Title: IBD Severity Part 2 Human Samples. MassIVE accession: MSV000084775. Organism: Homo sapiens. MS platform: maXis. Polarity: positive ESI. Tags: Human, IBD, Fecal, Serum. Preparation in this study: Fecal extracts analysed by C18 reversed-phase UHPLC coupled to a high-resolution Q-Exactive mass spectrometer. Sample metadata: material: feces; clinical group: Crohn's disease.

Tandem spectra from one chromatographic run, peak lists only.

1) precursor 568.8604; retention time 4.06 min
87.045 : 5, 89.060 : 60, 90.064 : 3, 117.091 : 3, 122.063 : 4, 124.081 : 3, 131.070 : 7, 133.086 : 100, 134.090 : 6, 144.077 : 69, 155.100 : 6, 166.091 : 59, 175.097 : 5, 177.113 : 55, 178.117 : 3, 188.104 : 32, 199.127 : 4, 210.118 : 17, 221.139 : 18, 232.130 : 9, 254.144 : 8, 265.164 : 9, 276.158 : 2, 283.176 : 4, 309.192 : 5, 331.174 : 3, 523.271 : 3, 567.298 : 10

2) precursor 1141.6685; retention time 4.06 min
981.833 : 1, 1137.707 : 2, 1138.710 : 2, 1141.653 : 100

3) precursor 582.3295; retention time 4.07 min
89.060 : 2, 133.086 : 2, 144.078 : 1, 166.091 : 2, 177.113 : 2, 188.103 : 1, 221.140 : 1, 579.314 : 4, 579.817 : 2, 580.315 : 1, 582.323 : 100

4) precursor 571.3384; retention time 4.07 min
80.055 : 3, 87.045 : 4, 89.060 : 68, 122.064 : 3, 131.070 : 5, 133.086 : 100, 134.089 : 8, 144.077 : 65, 155.097 : 3, 157.085 : 3, 166.091 : 68, 167.094 : 3, 175.098 : 5, 177.113 : 62, 178.116 : 10, 188.104 : 34, 210.118 : 21, 221.139 : 23, 222.141 : 3, 232.131 : 12, 254.144 : 7, 265.167 : 7, 283.174 : 7, 287.145 : 3, 309.192 : 4, 310.194 : 3, 547.301 : 3, 569.317 : 3

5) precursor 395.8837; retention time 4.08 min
73.065 : 11, 89.061 : 50, 133.087 : 37, 144.079 : 12, 145.079 : 8, 166.091 : 12, 177.113 : 20, 196.088 : 23, 199.095 : 10, 207.055 : 9, 218.098 : 14, 233.074 : 11, 251.085 : 13, 252.082 : 7, 262.127 : 14, 277.094 : 23, 284.136 : 10, 305.174 : 8, 321.116 : 11, 393.198 : 12, 393.872 : 100, 394.208 : 47

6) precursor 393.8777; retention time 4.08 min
73.030 : 11, 80.056 : 12, 87.045 : 7, 89.060 : 47, 102.068 : 12, 133.086 : 31, 161.060 : 6, 174.071 : 8, 177.113 : 12, 196.084 : 12, 207.051 : 8, 218.102 : 6, 240.117 : 19, 251.080 : 16, 277.100 : 17, 285.144 : 7, 305.159 : 17, 312.912 : 6, 315.158 : 6, 321.127 : 7, 321.396 : 7, 381.189 : 7, 393.874 : 100

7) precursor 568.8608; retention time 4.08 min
87.045 : 8, 89.060 : 57, 102.068 : 5, 117.093 : 4, 122.064 : 4, 124.081 : 5, 131.072 : 5, 133.087 : 100, 134.090 : 6, 144.077 : 78, 155.102 : 6, 166.091 : 67, 177.112 : 59, 178.115 : 6, 188.104 : 29, 210.117 : 16, 221.139 : 25, 232.130 : 12, 254.141 : 7, 283.173 : 6, 309.193 : 5, 331.175 : 4, 349.180 : 4, 391.202 : 4, 393.210 : 5, 547.285 : 4, 553.280 : 5, 567.290 : 11

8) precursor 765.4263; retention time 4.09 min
89.059 : 15, 131.075 : 6, 133.088 : 26, 161.117 : 4, 177.113 : 12, 178.117 : 5, 199.094 : 10, 217.107 : 4, 219.122 : 9, 283.179 : 7, 309.190 : 4, 327.209 : 8, 371.230 : 6, 375.217 : 7, 377.213 : 6, 415.251 : 5, 463.251 : 6, 569.330 : 8, 604.336 : 20, 644.005 : 13, 657.376 : 5, 743.923 : 5, 751.463 : 6, 762.410 : 20, 762.912 : 12, 765.417 : 100

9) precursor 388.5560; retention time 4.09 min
71.051 : 12, 73.029 : 45, 73.066 : 8, 80.055 : 34, 87.044 : 10, 89.061 : 100, 102.069 : 40, 117.091 : 14, 124.080 : 23, 133.086 : 68, 174.072 : 6, 177.114 : 20, 283.932 : 5, 333.231 : 5

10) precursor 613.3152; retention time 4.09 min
133.089 : 21, 144.078 : 23, 155.068 : 41, 177.112 : 15, 408.887 : 24, 546.922 : 17, 558.607 : 14, 568.805 : 17, 582.325 : 93, 582.826 : 100, 583.337 : 33, 590.307 : 86, 590.805 : 81, 591.303 : 24, 611.322 : 20

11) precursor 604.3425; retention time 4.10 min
89.060 : 1, 133.087 : 2, 144.077 : 1, 166.091 : 1, 177.113 : 1, 188.104 : 1, 210.118 : 1, 601.327 : 4, 601.830 : 2, 602.334 : 1, 604.336 : 100

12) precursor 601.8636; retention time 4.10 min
89.060 : 50, 117.091 : 6, 133.086 : 100, 134.089 : 11, 144.077 : 62, 166.091 : 85, 175.098 : 8, 177.113 : 58, 178.117 : 6, 188.104 : 60, 210.117 : 37, 221.139 : 24, 232.131 : 29, 254.144 : 21, 276.157 : 12, 593.344 : 19, 593.844 : 10

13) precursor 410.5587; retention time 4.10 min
89.061 : 9, 133.087 : 12, 144.078 : 9, 161.065 : 2, 166.091 : 2, 177.112 : 3, 183.080 : 3, 189.047 : 4, 196.086 : 8, 207.055 : 4, 218.101 : 7, 225.065 : 3, 233.069 : 8, 240.113 : 10, 251.083 : 6, 262.126 : 9, 277.095 : 9, 284.145 : 3, 306.155 : 3, 321.120 : 3, 365.158 : 4, 393.873 : 5, 394.206 : 6, 408.883 : 100

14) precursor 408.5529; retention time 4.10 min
89.060 : 92, 133.086 : 100, 144.077 : 28, 161.066 : 29, 177.111 : 26, 183.078 : 33, 189.043 : 41, 196.088 : 70, 205.089 : 24, 218.101 : 62, 227.102 : 26, 233.072 : 62, 240.114 : 61, 251.082 : 50, 262.125 : 84, 277.098 : 95, 306.151 : 38, 321.126 : 73, 393.872 : 86, 394.207 : 58

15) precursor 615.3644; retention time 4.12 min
87.045 : 3, 89.061 : 63, 117.092 : 5, 122.064 : 4, 131.071 : 5, 133.087 : 100, 134.090 : 8, 144.078 : 73, 155.099 : 5, 166.091 : 65, 175.097 : 7, 177.113 : 62, 178.116 : 5, 188.104 : 50, 199.125 : 5, 210.117 : 30, 221.140 : 24, 232.131 : 19, 254.144 : 10, 265.166 : 8, 276.157 : 5, 283.175 : 5, 287.147 : 3, 309.192 : 5, 523.275 : 3, 612.323 : 5, 613.343 : 5, 615.357 : 4

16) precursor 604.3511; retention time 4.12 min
73.029 : 2, 80.055 : 5, 87.044 : 7, 89.060 : 41, 90.064 : 3, 102.068 : 15, 113.060 : 3, 117.091 : 3, 124.081 : 23, 131.071 : 6, 133.087 : 100, 134.090 : 7, 146.094 : 11, 155.099 : 26, 168.108 : 4, 175.097 : 6, 177.113 : 59, 178.117 : 4, 199.126 : 13, 219.124 : 2, 221.140 : 17, 222.143 : 2, 243.152 : 5, 265.166 : 4, 309.193 : 2, 601.332 : 2, 601.828 : 2

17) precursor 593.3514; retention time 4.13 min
89.060 : 64, 131.071 : 6, 133.086 : 100, 134.093 : 5, 144.078 : 75, 166.090 : 83, 175.096 : 9, 177.113 : 52, 188.104 : 63, 210.117 : 27, 221.140 : 22, 232.131 : 23, 254.141 : 9, 287.153 : 6, 305.157 : 6, 309.193 : 8, 343.166 : 62, 344.172 : 36, 345.180 : 7, 437.237 : 11, 465.219 : 11, 466.228 : 21, 467.242 : 11, 534.880 : 6, 547.281 : 9, 560.266 : 8, 590.312 : 44, 591.324 : 53

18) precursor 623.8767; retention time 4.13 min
89.060 : 4, 133.087 : 8, 144.078 : 5, 166.091 : 5, 177.112 : 4, 188.104 : 4, 210.118 : 3, 232.131 : 2, 622.029 : 100

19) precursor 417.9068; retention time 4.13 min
89.061 : 73, 131.061 : 10, 133.086 : 100, 134.091 : 10, 137.065 : 19, 144.078 : 57, 161.066 : 11, 166.091 : 37, 174.073 : 23, 177.113 : 63, 188.103 : 25, 196.087 : 18, 210.117 : 15, 221.138 : 19, 232.128 : 10, 262.126 : 10, 265.164 : 13, 277.096 : 10

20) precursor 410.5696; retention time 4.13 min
73.029 : 15, 80.055 : 28, 87.044 : 7, 89.060 : 80, 90.063 : 7, 102.068 : 37, 115.077 : 4, 117.093 : 4, 124.081 : 20, 131.070 : 9, 133.087 : 100, 134.090 : 8, 144.077 : 31, 146.094 : 13, 166.091 : 11, 168.108 : 5, 177.113 : 47, 178.117 : 4, 188.100 : 6, 190.123 : 4, 221.140 : 18, 331.168 : 4, 349.188 : 9, 393.211 : 15, 394.213 : 4

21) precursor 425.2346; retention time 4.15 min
89.060 : 21, 102.068 : 5, 133.087 : 19, 144.077 : 6, 166.092 : 6, 177.112 : 12, 189.040 : 3, 196.087 : 3, 218.098 : 3, 221.139 : 5, 233.072 : 4, 240.116 : 4, 251.081 : 3, 277.095 : 3, 393.212 : 4, 419.228 : 2, 423.225 : 83, 425.229 : 100

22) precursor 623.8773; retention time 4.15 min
89.060 : 5, 133.087 : 10, 155.100 : 3, 177.113 : 6, 622.029 : 100

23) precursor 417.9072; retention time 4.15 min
73.029 : 20, 80.055 : 13, 87.045 : 8, 89.060 : 84, 90.064 : 5, 102.068 : 51, 124.082 : 25, 133.086 : 100, 134.090 : 7, 137.064 : 7, 139.052 : 4, 144.077 : 18, 146.094 : 7, 155.099 : 7, 166.090 : 7, 174.071 : 6, 175.091 : 4, 177.113 : 34, 188.104 : 7, 218.099 : 4, 221.138 : 7, 262.132 : 5, 265.155 : 3, 331.176 : 6

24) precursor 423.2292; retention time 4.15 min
73.029 : 14, 80.054 : 13, 87.045 : 7, 89.061 : 65, 90.063 : 6, 102.068 : 44, 111.073 : 6, 124.082 : 22, 133.086 : 97, 134.090 : 6, 144.077 : 22, 146.094 : 9, 155.100 : 5, 166.090 : 13, 177.113 : 51, 221.140 : 20, 243.122 : 6, 262.123 : 5, 349.180 : 10, 393.211 : 14, 420.732 : 6, 421.239 : 5, 423.224 : 100

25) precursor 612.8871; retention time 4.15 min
87.043 : 4, 89.060 : 62, 117.092 : 4, 122.064 : 6, 131.069 : 6, 133.086 : 100, 134.091 : 5, 144.078 : 54, 146.096 : 3, 155.101 : 4, 166.091 : 59, 175.095 : 5, 177.112 : 52, 188.104 : 45, 199.127 : 3, 210.116 : 10, 221.140 : 18, 222.142 : 4, 232.129 : 12, 254.141 : 5, 265.163 : 5, 283.172 : 4, 309.191 : 3, 365.148 : 8, 488.213 : 3, 490.225 : 4, 591.315 : 3, 611.285 : 39

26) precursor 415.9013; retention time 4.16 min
73.029 : 39, 80.055 : 28, 80.949 : 2, 87.045 : 13, 89.060 : 100, 90.064 : 3, 102.068 : 49, 107.071 : 4, 111.073 : 9, 113.062 : 2, 115.077 : 4, 120.081 : 2, 124.081 : 31, 125.083 : 2, 131.069 : 4, 133.087 : 98, 143.063 : 3, 144.077 : 5, 146.095 : 10, 159.104 : 2, 168.106 : 4, 174.072 : 6, 175.100 : 3, 177.113 : 26, 178.118 : 4, 221.142 : 5, 265.167 : 3, 313.204 : 2

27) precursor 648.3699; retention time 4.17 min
89.063 : 42, 133.091 : 67, 144.083 : 52, 166.096 : 57, 177.118 : 34, 188.110 : 37, 210.123 : 22, 232.138 : 22, 645.375 : 100, 645.883 : 69, 646.394 : 37

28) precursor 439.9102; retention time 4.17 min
89.063 : 7, 133.091 : 6, 144.082 : 6, 166.095 : 3, 177.118 : 4, 233.079 : 3, 240.121 : 3, 262.134 : 2, 277.107 : 4, 423.237 : 5, 437.913 : 100, 438.247 : 91

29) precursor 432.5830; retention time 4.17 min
89.063 : 88, 117.096 : 13, 131.072 : 10, 133.091 : 100, 137.067 : 22, 144.082 : 57, 152.065 : 10, 166.095 : 36, 174.078 : 14, 177.119 : 63, 188.109 : 25, 196.094 : 8, 210.122 : 13, 221.144 : 24, 375.214 : 8

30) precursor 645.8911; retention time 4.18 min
80.057 : 6, 87.048 : 5, 89.064 : 46, 117.096 : 8, 133.091 : 100, 134.095 : 6, 144.082 : 49, 155.104 : 8, 166.096 : 53, 177.118 : 51, 188.110 : 55, 210.124 : 40, 221.146 : 23, 232.138 : 26, 254.150 : 13, 265.174 : 9, 276.166 : 10, 283.186 : 5, 309.202 : 9, 637.389 : 10, 637.897 : 12, 644.032 : 51, 645.891 : 60

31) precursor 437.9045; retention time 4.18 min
80.057 : 17, 89.063 : 78, 102.071 : 24, 124.085 : 20, 133.091 : 100, 134.094 : 12, 144.082 : 62, 166.097 : 45, 177.118 : 66, 196.093 : 12, 221.147 : 19, 240.121 : 11, 251.090 : 12, 262.133 : 17, 321.133 : 11, 423.239 : 17, 423.903 : 15

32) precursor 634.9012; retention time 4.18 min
87.047 : 6, 89.063 : 61, 102.071 : 3, 117.095 : 5, 122.068 : 3, 124.085 : 4, 131.074 : 5, 133.091 : 100, 134.095 : 8, 144.082 : 69, 155.106 : 9, 166.096 : 58, 175.103 : 7, 177.119 : 52, 178.123 : 4, 188.110 : 50, 199.133 : 7, 210.124 : 31, 221.146 : 25, 222.151 : 5, 232.137 : 20, 243.160 : 4, 254.152 : 7, 265.173 : 7, 276.165 : 5, 287.156 : 3, 309.200 : 5, 633.363 : 6

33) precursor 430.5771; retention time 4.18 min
73.031 : 24, 80.058 : 28, 89.063 : 80, 102.071 : 24, 117.096 : 10, 124.086 : 16, 131.071 : 7, 133.090 : 100, 134.093 : 9, 137.067 : 9, 143.069 : 9, 144.082 : 32, 146.099 : 5, 152.067 : 6, 155.105 : 9, 166.096 : 24, 174.076 : 5, 177.119 : 41, 178.121 : 6, 188.110 : 14, 196.092 : 6, 210.124 : 5, 221.145 : 10, 265.173 : 6, 419.235 : 7

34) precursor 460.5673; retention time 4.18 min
89.062 : 18, 111.043 : 8, 133.090 : 9, 160.052 : 13, 163.036 : 7, 177.126 : 14, 182.064 : 8, 189.048 : 15, 193.074 : 10, 195.072 : 11, 207.061 : 17, 233.080 : 31, 251.090 : 27, 259.092 : 19, 262.133 : 7, 277.104 : 27, 277.971 : 7, 430.892 : 8, 437.913 : 27, 438.245 : 9, 439.918 : 100, 440.254 : 61, 443.238 : 16, 445.243 : 54, 445.911 : 13, 446.239 : 7

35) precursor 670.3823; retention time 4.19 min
89.065 : 40, 133.094 : 77, 144.086 : 46, 166.101 : 47, 177.123 : 42, 188.114 : 46, 210.129 : 33, 232.143 : 25, 254.158 : 21, 659.419 : 28, 667.404 : 100, 667.918 : 85, 668.432 : 53

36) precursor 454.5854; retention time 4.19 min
89.065 : 6, 133.094 : 8, 144.085 : 7, 166.101 : 5, 177.123 : 6, 188.114 : 3, 232.145 : 2, 437.927 : 6, 438.259 : 2, 452.935 : 100

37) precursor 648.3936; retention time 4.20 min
80.060 : 5, 87.049 : 9, 89.065 : 38, 102.074 : 11, 111.079 : 3, 113.067 : 3, 117.099 : 5, 124.089 : 13, 131.078 : 8, 133.094 : 100, 134.098 : 6, 146.103 : 8, 155.109 : 25, 164.114 : 3, 168.118 : 5, 175.106 : 5, 177.123 : 64, 178.125 : 4, 190.132 : 3, 199.137 : 17, 219.135 : 3, 221.152 : 20, 243.166 : 6, 265.181 : 7, 309.208 : 4, 353.240 : 2, 397.264 : 2, 648.399 : 50

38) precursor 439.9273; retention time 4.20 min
73.033 : 14, 80.059 : 15, 87.050 : 6, 89.065 : 94, 90.069 : 4, 102.074 : 33, 124.088 : 28, 131.079 : 6, 133.094 : 100, 134.096 : 6, 144.086 : 26, 146.102 : 11, 155.109 : 6, 166.100 : 14, 168.118 : 5, 175.107 : 4, 177.123 : 44, 178.126 : 6, 188.113 : 5, 221.153 : 14, 265.182 : 4, 331.192 : 5, 349.203 : 7, 393.233 : 7, 437.258 : 11, 437.925 : 10, 438.264 : 11, 439.930 : 10

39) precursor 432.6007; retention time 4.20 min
58.045 : 5, 71.053 : 3, 73.033 : 24, 73.070 : 2, 80.060 : 24, 87.049 : 5, 89.065 : 81, 90.070 : 7, 102.074 : 44, 111.080 : 5, 115.082 : 3, 124.089 : 41, 131.079 : 5, 133.094 : 100, 134.099 : 9, 144.086 : 5, 146.104 : 9, 155.108 : 6, 159.108 : 3, 168.118 : 2, 177.123 : 33, 178.128 : 2, 221.151 : 2, 430.354 : 10

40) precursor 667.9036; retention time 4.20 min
89.065 : 50, 131.078 : 10, 133.094 : 100, 134.098 : 10, 144.085 : 63, 155.108 : 7, 166.100 : 69, 175.106 : 10, 177.123 : 56, 188.115 : 68, 210.129 : 51, 221.152 : 14, 232.144 : 35, 254.158 : 30, 265.181 : 11, 276.173 : 15, 309.210 : 9, 659.419 : 37, 659.922 : 25, 660.426 : 12

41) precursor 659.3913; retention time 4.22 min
87.047 : 7, 89.063 : 72, 90.066 : 6, 117.095 : 8, 122.068 : 5, 131.074 : 8, 133.090 : 100, 134.092 : 7, 144.082 : 66, 166.095 : 84, 175.102 : 12, 177.117 : 62, 178.124 : 6, 188.109 : 65, 199.131 : 5, 210.123 : 39, 221.144 : 20, 232.134 : 21, 233.136 : 4, 243.160 : 6, 254.149 : 19, 265.172 : 6, 309.201 : 7, 353.225 : 5, 481.273 : 4, 656.374 : 5, 657.390 : 9, 659.397 : 5

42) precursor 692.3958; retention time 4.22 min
89.062 : 1, 133.090 : 2, 144.081 : 1, 166.094 : 2, 177.117 : 2, 188.108 : 2, 210.123 : 1, 221.145 : 1, 232.136 : 1, 254.151 : 1, 681.411 : 1, 681.916 : 1, 689.397 : 2, 689.920 : 4, 690.426 : 3, 692.405 : 100

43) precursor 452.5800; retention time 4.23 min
73.031 : 14, 80.057 : 15, 87.047 : 10, 89.062 : 87, 102.071 : 27, 111.076 : 4, 117.094 : 4, 124.084 : 27, 131.074 : 6, 133.090 : 100, 134.092 : 7, 144.082 : 31, 146.098 : 11, 155.104 : 7, 166.096 : 15, 168.112 : 5, 175.101 : 5, 177.117 : 54, 178.121 : 4, 188.109 : 6, 221.144 : 11, 265.173 : 3, 305.167 : 4, 331.183 : 4, 349.194 : 6, 375.211 : 3, 393.223 : 11, 437.246 : 11

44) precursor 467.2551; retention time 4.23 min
89.063 : 5, 133.090 : 6, 144.082 : 5, 166.095 : 5, 177.118 : 5, 188.109 : 3, 210.121 : 1, 218.105 : 1, 221.145 : 2, 262.135 : 1, 452.923 : 2, 464.271 : 8, 464.777 : 4, 465.275 : 1, 467.262 : 100

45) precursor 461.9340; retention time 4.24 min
73.029 : 11, 80.055 : 14, 87.045 : 11, 89.060 : 78, 90.063 : 5, 102.068 : 19, 111.075 : 6, 124.081 : 18, 133.087 : 100, 134.090 : 6, 137.064 : 10, 144.078 : 34, 146.095 : 6, 155.100 : 7, 166.090 : 31, 177.113 : 51, 178.116 : 6, 188.104 : 18, 196.085 : 6, 210.118 : 10, 221.138 : 12, 254.145 : 5

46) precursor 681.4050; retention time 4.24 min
87.046 : 5, 89.060 : 58, 90.063 : 4, 117.091 : 7, 131.069 : 7, 133.086 : 100, 134.090 : 8, 144.077 : 61, 155.100 : 4, 166.090 : 73, 167.091 : 3, 175.097 : 9, 177.113 : 53, 178.117 : 6, 188.104 : 59, 199.127 : 5, 210.116 : 45, 221.139 : 28, 232.130 : 25, 254.144 : 18, 265.165 : 10, 276.157 : 11, 283.177 : 5, 287.149 : 4, 298.173 : 4, 309.189 : 5, 353.217 : 4, 569.318 : 4

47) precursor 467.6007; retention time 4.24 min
73.029 : 10, 80.055 : 15, 87.045 : 9, 89.060 : 81, 102.068 : 32, 124.081 : 31, 133.087 : 100, 134.089 : 6, 144.078 : 43, 146.095 : 12, 155.099 : 8, 166.090 : 21, 177.113 : 59, 178.117 : 5, 188.103 : 13, 221.139 : 18, 265.165 : 6, 305.158 : 5, 393.208 : 9, 437.237 : 10

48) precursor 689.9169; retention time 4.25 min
73.065 : 5, 87.045 : 8, 89.060 : 38, 102.068 : 13, 117.091 : 7, 124.082 : 14, 131.071 : 7, 133.086 : 100, 134.091 : 3, 144.077 : 4, 146.094 : 7, 155.100 : 24, 166.091 : 7, 168.107 : 6, 175.097 : 7, 177.113 : 68, 178.116 : 5, 188.103 : 7, 199.126 : 20, 210.116 : 5, 221.139 : 24, 232.130 : 5, 243.151 : 7, 254.142 : 3, 265.166 : 11, 276.157 : 3, 309.193 : 5, 353.217 : 3

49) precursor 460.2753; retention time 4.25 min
73.029 : 15, 80.055 : 25, 87.045 : 10, 89.060 : 70, 90.064 : 2, 102.068 : 41, 111.074 : 6, 117.093 : 2, 124.081 : 31, 131.070 : 4, 133.087 : 100, 134.090 : 7, 137.065 : 3, 144.077 : 9, 146.094 : 12, 155.100 : 13, 166.091 : 9, 168.110 : 2, 175.096 : 3, 177.113 : 37, 178.116 : 4, 188.105 : 5, 210.117 : 6, 221.139 : 8, 265.165 : 3

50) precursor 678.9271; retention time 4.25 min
87.043 : 5, 89.060 : 58, 103.040 : 4, 117.091 : 5, 131.069 : 5, 133.086 : 100, 134.091 : 6, 144.078 : 46, 155.098 : 3, 166.091 : 44, 175.097 : 9, 177.112 : 52, 188.104 : 38, 199.126 : 7, 210.116 : 16, 219.121 : 5, 221.140 : 26, 232.129 : 20, 254.143 : 15, 265.166 : 10, 276.151 : 3, 283.179 : 7, 309.193 : 5, 349.190 : 4, 397.246 : 5, 481.276 : 4, 485.282 : 4, 677.362 : 8

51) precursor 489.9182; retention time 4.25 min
89.061 : 15, 111.044 : 6, 120.046 : 11, 133.056 : 8, 133.086 : 27, 144.077 : 19, 155.102 : 6, 160.047 : 12, 177.112 : 14, 182.057 : 10, 188.104 : 6, 189.044 : 6, 193.066 : 8, 199.093 : 7, 207.051 : 7, 233.073 : 7, 277.095 : 7, 459.900 : 8, 467.252 : 8, 469.256 : 45, 469.927 : 25, 474.580 : 20, 474.912 : 29, 486.274 : 9, 486.776 : 100, 487.276 : 90, 487.775 : 16, 488.274 : 6
